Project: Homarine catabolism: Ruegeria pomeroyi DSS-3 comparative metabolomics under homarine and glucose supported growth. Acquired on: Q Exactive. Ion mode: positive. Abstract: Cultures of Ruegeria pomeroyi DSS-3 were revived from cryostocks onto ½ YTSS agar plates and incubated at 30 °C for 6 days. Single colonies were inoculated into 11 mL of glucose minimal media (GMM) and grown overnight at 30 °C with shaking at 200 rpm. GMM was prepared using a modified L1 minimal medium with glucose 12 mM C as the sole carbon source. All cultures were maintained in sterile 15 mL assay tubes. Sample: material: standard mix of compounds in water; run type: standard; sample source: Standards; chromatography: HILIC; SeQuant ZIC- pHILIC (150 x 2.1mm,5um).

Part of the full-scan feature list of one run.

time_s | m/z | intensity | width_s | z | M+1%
1080 | 144.0807 | 2.2e4 | 14 | - | -
1081 | 94.5461 | 6.5e4 | 18 | - | -
1081 | 150.0914 | 2.2e4 | 41 | - | -
1082 | 212.0741 | 5.5e4 | 18 | - | -
1082 | 107.0607 | 3.1e4 | 18 | - | -
1082 | 536.1652 | 2.3e4 | 53 | - | -
1083 | 212.1435 | 2.6e4 | 16 | - | -
1083 | 226.0532 | 2.1e4 | 18 | - | -
1084 | 318.1120 | 6.1e4 | 33 | - | -
1084 | 111.0669 | 2.9e4 | 15 | - | -
1085 | 219.9893 | 7.6e4 | 459 | - | -
1085 | 95.0496 | 5.5e4 | 12 | - | -
1085 | 154.0444 | 2.4e4 | 74 | - | -
1085 | 343.2954 | 2.2e4 | 106 | - | -
1086 | 221.0233 | 1.3e5 | 493 | - | -
1086 | 245.0955 | 2.3e4 | 66 | - | -
1089 | 269.1625 | 3.5e4 | 18 | - | -
1089 | 418.9516 | 2.4e4 | 33 | - | -
1090 | 94.5459 | 6.4e4 | 15 | - | -
1090 | 95.0496 | 5.1e4 | 10 | - | -
1090 | 278.9948 | 2.6e4 | 16 | - | -
1091 | 289.9583 | 2.3e4 | 42 | - | -
1094 | 165.0639 | 5.1e4 | 17 | - | -
1095 | 141.0004 | 8.8e4 | 29 | - | -
1096 | 199.1805 | 2.6e4 | 46 | - | -
1097 | 163.0329 | 1.5e5 | 506 | - | -
1097 | 140.0213 | 7.8e4 | 15 | - | -
1097 | 254.9990 | 2.4e4 | 18 | - | -
1097 | 294.2063 | 2.4e4 | 64 | - | -
1098 | 63.0642 | 2.2e4 | 20 | - | -
1098 | 101.0350 | 2.2e4 | 26 | - | -
1099 | 90.0555 | 2.6e4 | 104 | - | -
1100 | 179.0540 | 4.5e4 | 92 | - | -
1100 | 453.9739 | 2.2e4 | 32 | - | -
1101 | 94.5463 | 4.9e4 | 19 | - | -
1101 | 95.0496 | 4.1e4 | 5 | - | -
1102 | 101.9847 | 2.2e4 | 93 | - | -
1104 | 345.9158 | 2.5e4 | 17 | - | -
1107 | 95.0496 | 5.0e4 | 7 | - | -
1108 | 237.0010 | 5.4e4 | 244 | - | -
1110 | 140.0213 | 8.5e4 | 10 | - | -
1112 | 254.9991 | 2.3e4 | 10 | - | -
1113 | 283.9539 | 2.4e4 | 48 | - | -
1115 | 94.5459 | 6.4e4 | 21 | - | -
1116 | 95.0496 | 6.0e4 | 8 | - | -
1117 | 261.9462 | 4.5e4 | 92 | - | -
1117 | 124.0759 | 2.3e4 | 93 | - | -
1117 | 167.1067 | 2.2e4 | 50 | - | -
1123 | 245.9685 | 2.7e4 | 47 | - | -
1126 | 60.0674 | 4.9e4 | 32 | - | -
1127 | 98.9952 | 2.3e4 | 51 | - | -
1128 | 94.5471 | 3.5e4 | 4 | - | -
1129 | 304.9368 | 2.7e4 | 36 | - | -
1130 | 221.0709 | 2.8e4 | 28 | - | -
1130 | 178.0581 | 2.2e4 | 72 | - | -
1130 | 304.2481 | 2.1e4 | 42 | - | -
1136 | 60.0674 | 5.2e4 | 19 | - | -
1137 | 220.9901 | 2.5e4 | 92 | - | -
1140 | 183.0816 | 2.1e4 | 7 | - | -
1142 | 270.0116 | 2.5e4 | 102 | - | -
1143 | 165.0640 | 4.0e4 | 4 | - | -
1143 | 117.1138 | 2.4e4 | 27 | - | -
1145 | 84.0643 | 1.1e5 | 50 | - | -
1145 | 171.1379 | 2.1e4 | 40 | - | -
1145 | 104.1074 | 1.2e5 | 35 | - | -
1145 | 137.9839 | 9.3e4 | 511 | - | -
1145 | 116.1073 | 3.3e4 | 48 | - | -
1146 | 95.0496 | 5.1e4 | 11 | - | -
1147 | 154.1227 | 2.2e4 | 75 | - | -
1148 | 294.2062 | 2.2e4 | 67 | - | -
1151 | 95.0496 | 4.5e4 | 7 | - | -
1153 | 165.0639 | 3.9e4 | 6 | - | -
1154 | 94.5459 | 5.7e4 | 22 | - | -
1155 | 179.0104 | 2.6e4 | 33 | - | -
1158 | 170.0684 | 2.6e4 | 20 | - | -
1158 | 143.1544 | 2.1e4 | 31 | - | -
1160 | 154.9478 | 2.6e4 | 17 | - | -
1163 | 199.1805 | 2.2e4 | 27 | - | -
1164 | 112.1124 | 5.9e4 | 263 | - | -
1164 | 203.9557 | 3.9e4 | 74 | - | -
1164 | 222.0242 | 3.6e4 | 68 | - | -
1164 | 115.1233 | 3.2e4 | 118 | - | -
1165 | 72.0815 | 1.7e5 | 23 | - | -
1165 | 80.0501 | 1.6e5 | 293 | - | -
1165 | 84.0643 | 1.1e5 | 48 | - | -
1165 | 140.0213 | 8.2e4 | 126 | - | -
1165 | 112.0621 | 8.1e4 | 17 | - | -
1165 | 96.0561 | 4.8e4 | 13 | - | -
1165 | 95.0495 | 4.4e4 | 4 | - | -
1165 | 164.1281 | 4.2e4 | 26 | - | -
1165 | 69.0455 | 3.5e4 | 19 | - | -
1165 | 210.0723 | 2.2e4 | 49 | - | -
1166 | 120.0559 | 2.8e4 | 21 | - | -
1167 | 82.5377 | 2.1e4 | 13 | - | -
1169 | 94.5463 | 5.8e4 | 12 | - | -
1169 | 110.0604 | 2.2e4 | 47 | - | -
1170 | 101.0714 | 2.0e5 | 115 | 1 | 6
1171 | 286.2488 | 3.0e4 | 37 | - | -
1173 | 148.1162 | 3.2e4 | 22 | - | -
1173 | 438.9979 | 2.3e4 | 27 | - | -
1173 | 122.0065 | 2.5e5 | 144 | - | -
1173 | 130.0864 | 2.3e5 | 23 | - | -
1173 | 209.0748 | 4.0e4 | 22 | - | -
1174 | 122.9700 | 2.1e4 | 27 | - | -
1174 | 104.0495 | 2.1e4 | 21 | - | -
1175 | 251.1353 | 5.3e4 | 23 | - | -
1177 | 108.0579 | 2.6e4 | 26 | - | -
1177 | 498.9504 | 2.2e4 | 9 | - | -
1178 | 84.0814 | 7.8e4 | 25 | - | -
1178 | 100.1125 | 7.0e4 | 134 | - | -
1178 | 210.1087 | 2.7e4 | 26 | - | -
1178 | 359.1384 | 2.2e4 | 8 | - | -
1179 | 103.0870 | 5.8e4 | 10 | - | -
1180 | 94.5458 | 5.0e4 | 11 | - | -
1184 | 439.9947 | 2.2e4 | 75 | - | -
1185 | 60.0674 | 5.3e4 | 54 | - | -
1187 | 94.5459 | 6.2e4 | 13 | - | -
1187 | 82.5377 | 2.5e4 | 20 | - | -
1188 | 61.0492 | 1.1e5 | 6 | - | -
1190 | 95.0496 | 6.1e4 | 11 | - | -
1190 | 127.0742 | 3.3e4 | 6 | - | -
1191 | 94.5472 | 3.9e4 | 12 | - | -
1192 | 92.0374 | 2.0e5 | 85 | - | -
1192 | 542.9402 | 2.4e4 | 48 | - | -
1193 | 88.0763 | 1.3e5 | 23 | - | -
1195 | 210.0583 | 2.3e4 | 39 | - | -
1196 | 211.1693 | 2.2e4 | 136 | - | -
1196 | 122.9700 | 2.2e4 | 13 | - | -
1197 | 392.2873 | 4.0e4 | 34 | - | -
1203 | 94.5458 | 6.2e4 | 12 | - | -
1204 | 124.0871 | 3.6e4 | 53 | - | -
1206 | 165.0510 | 2.2e4 | 211 | - | -
1207 | 84.0120 | 3.3e4 | 70 | - | -
1210 | 95.0496 | 6.4e4 | 12 | - | -
1213 | 94.5459 | 5.0e4 | 12 | - | -
1214 | 268.1041 | 2.1e4 | 33 | - | -
1215 | 83.0152 | 3.2e4 | 68 | - | -
1218 | 60.0582 | 2.7e5 | 4 | - | -
1223 | 126.1027 | 2.2e4 | 20 | - | -
1224 | 188.1282 | 2.2e4 | 12 | - | -
1225 | 94.5460 | 5.3e4 | 32 | - | -
1225 | 312.1122 | 3.3e4 | 41 | - | -
1229 | 390.9395 | 2.2e4 | 66 | - | -
1231 | 101.9847 | 2.1e4 | 66 | - | -
1232 | 238.1149 | 5.4e4 | 26 | - | -
1233 | 94.5471 | 4.5e4 | 18 | - | -
1233 | 176.1160 | 3.8e4 | 26 | - | -
1233 | 197.1010 | 3.4e4 | 17 | - | -
1234 | 149.0597 | 2.9e4 | 44 | - | -
1235 | 219.1087 | 2.2e4 | 24 | - | -
1236 | 95.0496 | 6.5e4 | 21 | - | -
1236 | 60.0674 | 4.5e4 | 14 | - | -
1236 | 130.0976 | 4.0e4 | 20 | - | -
1236 | 140.9973 | 2.7e4 | 89 | - | -
1237 | 158.0924 | 2.7e4 | 31 | - | -
1239 | 199.1805 | 2.1e4 | 25 | - | -
1241 | 178.0580 | 2.8e4 | 5 | - | -
1242 | 95.0496 | 6.6e4 | 10 | - | -
1243 | 224.0997 | 2.3e4 | 55 | - | -
1243 | 92.0374 | 1.8e5 | 35 | - | -
1244 | 135.1017 | 2.3e4 | 15 | - | -
1245 | 94.5460 | 5.7e4 | 20 | - | -
1246 | 140.0167 | 2.1e4 | 94 | - | -
1246 | 439.9945 | 2.1e4 | 41 | - | -
1248 | 396.3946 | 2.2e4 | 63 | - | -
1249 | 224.9875 | 2.2e4 | 57 | - | -
1250 | 202.9973 | 2.2e4 | 72 | - | -
1252 | 95.0496 | 6.7e4 | 6 | - | -
1252 | 165.0639 | 5.1e4 | 128 | - | -
1255 | 222.9525 | 2.5e4 | 26 | - | -
1255 | 148.0968 | 2.3e4 | 26 | - | -
1256 | 92.0374 | 1.7e5 | 55 | - | -
1256 | 127.0748 | 2.7e4 | 17 | - | -
1260 | 84.0120 | 4.0e4 | 91 | - | -
1262 | 183.0815 | 2.1e4 | 8 | - | -
1263 | 156.9827 | 2.3e4 | 46 | - | -
1264 | 95.0496 | 6.6e4 | 15 | - | -
1267 | 60.0582 | 2.6e5 | 12 | - | -
1267 | 94.5457 | 7.4e4 | 7 | - | -
1267 | 130.0612 | 2.1e4 | 18 | - | -
1270 | 95.0496 | 6.5e4 | 6 | - | -
1272 | 156.1019 | 2.1e4 | 30 | - | -
1273 | 222.1124 | 2.2e4 | 124 | - | -
1276 | 94.5460 | 5.4e4 | 11 | - | -
1281 | 95.0609 | 8.5e4 | 26 | - | -
1281 | 112.0621 | 7.1e4 | 19 | - | -
1281 | 69.0454 | 4.3e4 | 18 | - | -
1281 | 96.0561 | 4.1e4 | 18 | - | -
1281 | 120.0559 | 3.5e4 | 12 | - | -
1281 | 236.0734 | 2.6e4 | 15 | - | -
1281 | 86.0970 | 2.5e4 | 13 | - | -
1281 | 221.9868 | 2.4e4 | 9 | - | -
1281 | 107.0607 | 2.4e4 | 10 | - | -
1282 | 85.0515 | 3.6e4 | 35 | - | -
1283 | 101.0714 | 1.9e5 | 128 | - | -
1283 | 114.5586 | 6.5e4 | 88 | - | -
1283 | 123.0554 | 3.0e4 | 23 | - | -
1283 | 222.9654 | 2.9e4 | 27 | - | -
1283 | 219.0474 | 2.3e4 | 27 | - | -
1284 | 212.0740 | 5.8e4 | 29 | - | -
1284 | 94.5460 | 5.5e4 | 14 | - | -
1284 | 174.1125 | 2.3e4 | 59 | - | -
1285 | 181.9389 | 4.4e4 | 37 | - | -
1285 | 228.2321 | 2.3e4 | 44 | - | -
1286 | 272.1426 | 5.0e4 | 56 | - | -
1286 | 61.0615 | 3.5e4 | 15 | - | -
1286 | 255.9624 | 2.1e4 | 12 | - | -
1290 | 95.0496 | 8.6e4 | 26 | - | -
1290 | 60.0674 | 4.8e4 | 50 | - | -
1290 | 188.1282 | 2.1e4 | 105 | - | -
1292 | 111.0395 | 5.6e4 | 103 | - | -
1292 | 139.0503 | 2.5e4 | 19 | - | -
1293 | 157.9794 | 2.4e4 | 60 | - | -
1295 | 75.0560 | 1.6e5 | 46 | - | -
1296 | 199.9496 | 2.6e4 | 11 | - | -
1297 | 163.0829 | 2.2e4 | 63 | - | -
1297 | 280.9559 | 2.2e4 | 32 | - | -
1298 | 438.9976 | 2.3e4 | 131 | - | -
1300 | 140.0168 | 2.1e4 | 36 | - | -
1303 | 94.5458 | 6.7e4 | 19 | - | -
1304 | 140.0818 | 6.5e4 | 147 | - | -
1305 | 346.9499 | 2.6e4 | 61 | - | -
1309 | 95.0496 | 7.8e4 | 6 | - | -
1310 | 255.9622 | 2.2e4 | 13 | - | -
1310 | 92.0374 | 1.7e5 | 59 | 1 | 11
1310 | 94.5463 | 5.9e4 | 20 | - | -
1314 | 60.0674 | 5.2e4 | 66 | - | -
1315 | 122.0065 | 2.4e5 | 9 | - | -
1318 | 95.0496 | 7.3e4 | 7 | - | -
1319 | 544.9385 | 2.3e4 | 7 | - | -
1320 | 60.0582 | 2.7e5 | 6 | - | -
1322 | 123.0554 | 2.4e4 | 13 | - | -
1324 | 439.9946 | 2.4e4 | 42 | - | -
1325 | 85.0766 | 1.3e5 | 5 | - | -
1325 | 103.0870 | 8.6e4 | 5 | - | -
1325 | 119.0819 | 5.5e4 | 5 | - | -
1325 | 199.1693 | 2.6e4 | 55 | - | -
1326 | 113.0713 | 7.5e4 | 195 | - | -
1327 | 94.5457 | 5.4e4 | 9 | - | -
1327 | 211.1693 | 2.3e4 | 50 | - | -
1328 | 61.0487 | 1.5e5 | 4 | - | -
1332 | 95.0496 | 9.0e4 | 18 | - | -
1335 | 164.0336 | 2.1e4 | 28 | - | -
1337 | 420.3317 | 2.1e4 | 35 | - | -
1338 | 195.9745 | 1.0e5 | 581 | - | -
1338 | 226.1801 | 2.6e4 | 143 | - | -
1338 | 221.9869 | 2.3e4 | 16 | - | -
1338 | 122.0065 | 2.4e5 | 26 | - | -
1338 | 225.9841 | 2.2e4 | 22 | - | -
1339 | 95.0497 | 8.0e4 | 14 | - | -
1339 | 150.0267 | 4.3e4 | 181 | - | -
1340 | 94.5462 | 6.7e4 | 24 | - | -
1340 | 124.0759 | 2.1e4 | 55 | - | -
1341 | 171.1379 | 2.1e4 | 149 | - | -
1343 | 119.0827 | 2.1e4 | 18 | - | -
1344 | 220.9196 | 3.8e4 | 64 | - | -
1344 | 268.1040 | 2.7e4 | 30 | - | -
1345 | 103.5514 | 2.8e4 | 7 | - | -
1348 | 223.0965 | 1.1e5 | 311 | 1 | 17
1348 | 128.1072 | 2.2e4 | 191 | - | -
1349 | 177.0546 | 1.4e5 | 570 | - | -
1349 | 60.0816 | 2.4e4 | 9 | - | -
1352 | 95.0496 | 7.9e4 | 4 | - | -
1353 | 94.5459 | 5.2e4 | 13 | - | -
1353 | 97.0653 | 2.3e4 | 74 | - | -
1353 | 122.9701 | 2.3e4 | 8 | - | -
1355 | 109.1015 | 2.8e4 | 40 | - | -
1358 | 95.0496 | 8.2e4 | 7 | - | -
1361 | 195.0653 | 2.5e4 | 19 | - | -
1364 | 92.0375 | 1.2e5 | 24 | - | -
1364 | 118.0351 | 6.8e4 | 11 | - | -
1366 | 95.0496 | 8.6e4 | 7 | - | -
1368 | 156.1020 | 2.1e4 | 98 | - | -
1369 | 104.0495 | 2.3e4 | 79 | - | -
1371 | 524.8964 | 2.4e4 | 8 | - | -
1372 | 223.9867 | 6.5e4 | 75 | - | -
1372 | 254.9657 | 2.2e4 | 12 | - | -
1373 | 114.5587 | 6.3e4 | 85 | - | -
1374 | 236.9533 | 3.6e4 | 38 | - | -
1374 | 197.9720 | 2.2e4 | 42 | - | -
1374 | 183.0734 | 2.1e4 | 8 | - | -
1375 | 95.0496 | 1.1e5 | 8 | - | -
1376 | 512.8952 | 2.1e4 | 10 | - | -
1377 | 84.0119 | 5.5e4 | 39 | - | -
1377 | 283.9540 | 2.3e4 | 25 | - | -
1377 | 140.0169 | 2.1e4 | 12 | - | -
1379 | 101.0714 | 2.0e5 | 44 | - | -
1380 | 95.0496 | 1.1e5 | 6 | - | -
1380 | 240.0221 | 6.4e4 | 78 | - | -
1380 | 523.8951 | 3.4e4 | 93 | - | -
1380 | 221.9869 | 2.4e4 | 8 | - | -
1381 | 60.0582 | 2.7e5 | 53 | - | -
1381 | 94.5473 | 5.5e4 | 19 | - | -
1383 | 453.9742 | 2.2e4 | 67 | - | -
1384 | 94.5458 | 7.8e4 | 26 | - | -
1384 | 144.1384 | 2.2e4 | 7 | - | -
1384 | 170.0465 | 2.1e4 | 12 | - | -
1385 | 525.8937 | 2.8e4 | 28 | - | -
1386 | 198.0087 | 6.0e4 | 42 | - | -
1386 | 60.0674 | 4.5e4 | 17 | - | -
1386 | 543.9414 | 2.5e4 | 4 | - | -
1387 | 183.0285 | 1.7e5 | 395 | - | -
1387 | 231.9830 | 1.4e5 | 104 | - | -
1387 | 167.0678 | 8.7e4 | 116 | - | -
1387 | 437.9965 | 4.2e4 | 51 | - | -
1387 | 140.0044 | 3.9e4 | 34 | - | -
1387 | 346.9500 | 2.6e4 | 18 | - | -
1387 | 517.8917 | 2.4e4 | 11 | - | -
1388 | 239.0214 | 1.8e5 | 106 | - | -
1388 | 140.0819 | 8.8e4 | 71 | - | -
1388 | 94.5467 | 6.1e4 | 5 | - | -
1388 | 270.0116 | 3.8e4 | 24 | - | -
1388 | 271.0080 | 3.7e4 | 47 | - | -
1388 | 558.9175 | 2.9e4 | 12 | - | -
1388 | 221.0710 | 2.8e4 | 41 | - | -
1388 | 542.9400 | 2.8e4 | 65 | - | -
1388 | 184.0814 | 2.2e4 | 8 | - | -
1389 | 182.0314 | 1.5e5 | 502 | - | -
1389 | 239.9847 | 8.1e4 | 44 | - | -
1389 | 199.0060 | 7.7e4 | 95 | - | -
1389 | 226.0216 | 5.3e4 | 118 | - | -
1389 | 83.0152 | 4.5e4 | 30 | - | -
1389 | 439.9947 | 2.7e4 | 51 | - | -
1389 | 170.0271 | 2.6e4 | 11 | - | -
1389 | 398.9677 | 2.1e4 | 10 | - | -
1389 | 192.0618 | 9.6e4 | 76 | - | -
1389 | 241.0187 | 6.7e4 | 80 | - | -
1389 | 208.0394 | 2.6e4 | 66 | - | -
1389 | 544.9391 | 2.1e4 | 19 | - | -
1390 | 237.9873 | 1.5e5 | 533 | - | -
1390 | 240.9983 | 7.5e4 | 116 | - | -
1390 | 138.0275 | 3.8e4 | 34 | - | -
1390 | 150.0914 | 2.3e4 | 38 | - | -
1390 | 115.1233 | 2.1e4 | 42 | - | -
1391 | 269.0105 | 1.0e5 | 128 | - | -
1392 | 238.9881 | 6.3e4 | 95 | - | -
1392 | 496.9173 | 4.2e4 | 53 | - | -
1392 | 501.9134 | 3.3e4 | 14 | - | -
1392 | 187.0565 | 2.5e4 | 32 | - | -
1392 | 142.0483 | 2.3e4 | 16 | - | -
1393 | 92.0374 | 7.0e4 | 12 | - | -
1393 | 153.0328 | 6.6e4 | 43 | - | -
1393 | 127.0616 | 2.3e4 | 30 | - | -
1394 | 124.0376 | 6.3e4 | 30 | - | -
1394 | 396.9700 | 3.5e4 | 49 | - | -
1394 | 242.0199 | 3.1e4 | 10 | - | -
1394 | 270.1482 | 2.2e4 | 18 | - | -
1395 | 143.0108 | 6.1e4 | 118 | - | -
1395 | 438.9980 | 2.6e4 | 39 | - | -
1396 | 253.9652 | 6.2e4 | 356 | 1 | 28
1396 | 83.0152 | 5.4e4 | 12 | - | -
1396 | 207.0728 | 5.1e4 | 43 | - | -
1396 | 254.9990 | 2.4e4 | 53 | - | -
1396 | 390.9398 | 2.4e4 | 45 | - | -
1396 | 120.0908 | 2.3e4 | 62 | - | -
1396 | 222.1125 | 2.3e4 | 14 | - | -
1397 | 313.0003 | 2.0e5 | 143 | - | -
1397 | 140.0212 | 1.0e5 | 19 | - | -
1397 | 203.0067 | 5.0e4 | 101 | - | -
1397 | 497.9185 | 2.7e4 | 21 | - | -
1397 | 416.9782 | 2.4e4 | 28 | - | -
1398 | 498.9503 | 3.1e4 | 48 | - | -
1398 | 304.9368 | 2.5e4 | 49 | - | -
1398 | 498.9156 | 2.3e4 | 27 | - | -
1399 | 212.9860 | 3.8e4 | 85 | - | -
1400 | 227.0181 | 5.2e4 | 139 | - | -
1400 | 183.0816 | 4.8e4 | 12 | - | -
1400 | 110.0091 | 2.3e4 | 32 | - | -
1400 | 126.0664 | 6.1e4 | 89 | - | -
1400 | 60.0673 | 3.5e4 | 10 | - | -
1400 | 663.8609 | 2.7e4 | 16 | - | -
1401 | 225.0207 | 1.9e5 | 152 | - | -
1401 | 145.9344 | 2.3e4 | 19 | - | -
1402 | 182.0238 | 1.2e5 | 93 | - | -
1402 | 94.5460 | 8.4e4 | 19 | - | -
1402 | 232.9838 | 4.2e4 | 88 | - | -
1403 | 126.0414 | 5.9e4 | 56 | - | -
1403 | 184.0291 | 2.8e4 | 11 | - | -
1403 | 173.0809 | 2.2e4 | 6 | - | -
1404 | 95.0497 | 2.0e5 | 28 | - | -
1404 | 168.0438 | 8.7e4 | 74 | - | -
1404 | 92.0375 | 6.4e4 | 8 | - | -
1405 | 118.0352 | 2.4e5 | 25 | - | -
1405 | 352.9801 | 2.4e4 | 37 | - | -
1405 | 61.0501 | 2.2e4 | 17 | - | -
1405 | 101.0280 | 2.1e4 | 11 | - | -
1406 | 165.0640 | 6.0e4 | 53 | - | -
1406 | 125.0823 | 4.6e4 | 28 | - | -
1406 | 197.0168 | 3.5e4 | 104 | - | -
1406 | 210.0724 | 3.4e4 | 39 | - | -
1406 | 203.9935 | 3.0e4 | 93 | - | -
1406 | 140.0167 | 2.9e4 | 28 | - | -
1406 | 558.9175 | 2.1e4 | 20 | - | -
1408 | 307.9563 | 2.8e4 | 66 | - | -
1408 | 152.0390 | 2.1e4 | 5 | - | -
1409 | 88.1126 | 4.3e4 | 28 | - | -
1410 | 212.9383 | 2.7e4 | 28 | - | -
1410 | 150.0913 | 2.1e4 | 5 | - | -
1411 | 75.0560 | 2.6e5 | 116 | - | -
1411 | 314.0015 | 6.4e4 | 85 | - | -
